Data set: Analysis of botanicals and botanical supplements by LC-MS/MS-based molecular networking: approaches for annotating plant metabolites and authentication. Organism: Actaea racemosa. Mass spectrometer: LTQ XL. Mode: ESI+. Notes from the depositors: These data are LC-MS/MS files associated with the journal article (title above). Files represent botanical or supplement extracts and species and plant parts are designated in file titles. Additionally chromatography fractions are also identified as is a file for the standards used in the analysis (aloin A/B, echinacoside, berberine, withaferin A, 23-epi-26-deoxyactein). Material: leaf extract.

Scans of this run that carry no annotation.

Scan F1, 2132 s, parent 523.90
high	439.27,451.47,455.27,463.53,479.51,482.96
mid	314.95,366.40,397.41,420.53,421.30,437.77,441.71,465.38,487.46,494.86,496.42,501.58

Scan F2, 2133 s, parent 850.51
high	655.79,656.58,750.20
mid	835.67
low	641.11,735.30

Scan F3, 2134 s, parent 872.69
high	622.29,722.76,756.18,771.12,778.03,782.26,793.93,818.04,843.46,849.98,852.91,857.06,857.74,858.49,860.82
mid	774.26,819.60,820.99

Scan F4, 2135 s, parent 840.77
high	821.16
mid	753.73,773.81,795.74,812.02,826.38,840.83

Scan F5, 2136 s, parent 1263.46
high	971.89,972.57,1113.42
mid	928.11,950.07,1162.86
low	1091.64

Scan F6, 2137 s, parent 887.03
high	856.87,857.55,871.50,872.35,875.06
mid	817.73,818.91,828.32,840.52,851.87,854.88,858.37,862.80,863.58,864.39,866.92,867.98,873.45

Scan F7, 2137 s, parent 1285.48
high	993.95,994.61,1135.36
mid	950.14,972.30,1136.13

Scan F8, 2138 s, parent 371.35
high	254.80
mid	279.33,298.16,313.30,335.08,353.63,371.42
low	259.20

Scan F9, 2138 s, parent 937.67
high	659.62,681.59
mid	497.63,519.42,775.84,837.94,898.72,907.94,923.12
low	879.23

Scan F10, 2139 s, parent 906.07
high	777.86,802.61,806.27,816.05,832.67,837.43,846.77,847.81,859.75,865.89,876.60,877.27,886.41,888.32,890.98,891.83,897.31,905.92

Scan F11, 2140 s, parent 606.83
high	488.84,490.91
mid	256.88,372.87,374.94,486.98,547.00,548.84

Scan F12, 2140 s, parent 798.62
high	680.71,682.65,740.67
mid	562.87,564.77,566.79,678.54,730.76,738.72
low	448.87,624.77,724.59

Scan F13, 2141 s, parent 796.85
high	678.88,680.66,738.65
mid	562.69,564.86,678.14,728.87,736.63
low	446.94,620.70,622.62,664.68,722.64,782.51

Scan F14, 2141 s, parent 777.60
high	722.79,724.66
mid	545.09,643.27,660.96,662.12,703.20,719.31,762.51
low	742.94,763.28

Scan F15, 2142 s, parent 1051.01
high	798.62,814.68,816.54,818.55,955.60,982.64,992.50,1021.47,1031.14,1031.90,1033.50,1036.41
mid	846.87,934.89,951.21,1011.78,1020.86,1038.87

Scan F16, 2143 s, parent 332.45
high	118.88,212.18,240.28
mid	116.81,214.29

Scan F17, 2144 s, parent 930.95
high	716.78,769.19,843.58,855.64,906.50,908.19,915.86,916.65,919.05,921.71,930.85
mid	675.35,805.30,839.91,846.31,861.45,899.39,901.82

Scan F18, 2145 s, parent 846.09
high	593.26,619.67,710.02,716.02,730.03,777.70,801.52,804.88,805.79,815.51,818.85,824.59,825.99,827.15,828.59,831.67,833.66,838.72

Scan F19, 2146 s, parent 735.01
high	386.52,387.37,394.14,463.07,507.36,664.65,666.92,684.48,689.08,699.55,706.82,707.73,712.72,715.87,717.80,723.55,728.94,734.70

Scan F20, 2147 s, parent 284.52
high	284.50
mid	215.39,239.22,241.28,242.34,243.08,255.51,266.14,267.26
low	84.82,132.96,159.92,171.27,196.32,200.14,225.00,228.11,258.42

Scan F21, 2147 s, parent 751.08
high	535.21,551.52,561.70,640.01,658.01,691.57,692.81,703.73,705.80,707.71,708.95,721.93,731.47,732.64,733.96,736.34,741.68,746.73

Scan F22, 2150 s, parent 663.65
high	359.79,368.63,395.07,450.65,514.42,543.61,555.98,578.79,591.12,595.42,618.09,619.00,619.95,620.73,627.61,636.49,645.42,663.47

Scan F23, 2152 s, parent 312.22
high	271.05
mid	253.17,266.05,268.23,270.17,285.20,291.08,291.68,294.33,295.24
low	256.15,289.04

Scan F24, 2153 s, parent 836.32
high	440.48,565.63,641.61,663.48,727.66,735.76,737.30,741.72,752.80,763.69,790.17,790.82,791.68,792.65,809.84,814.39,817.76,818.55

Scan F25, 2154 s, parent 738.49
high	650.59,655.47,667.57,678.12,679.39,690.22,692.68,693.52,694.53,695.56,696.60,697.62,709.71,710.72,711.73,720.73,721.58,738.79

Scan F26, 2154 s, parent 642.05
high	334.47,508.60,542.82,553.67,556.40,583.70,595.47,596.53,597.56,599.49,600.50,614.51,615.48,618.89,623.55,624.58,625.53
mid	598.72

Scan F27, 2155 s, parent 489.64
high	447.57,471.47,489.55
mid	302.09,319.35,349.56,350.47,429.97,431.48,443.29,444.28,446.54,449.30,461.50,462.36,465.91,472.45,480.86

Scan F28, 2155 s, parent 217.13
high	189.03
mid	171.01,199.07
low	175.99

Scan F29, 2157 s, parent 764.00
high	556.31,622.65,665.82,716.23,717.61,718.41,719.32,720.38,722.83,723.57,727.92,735.22,736.62,737.59,739.04,745.42,746.51,763.62

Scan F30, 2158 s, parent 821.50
high	460.97,574.58,646.64,688.35,708.30,775.52,776.82,777.80,778.64,791.14,792.71,793.53,794.35,803.37,804.74,813.99,815.18,821.87
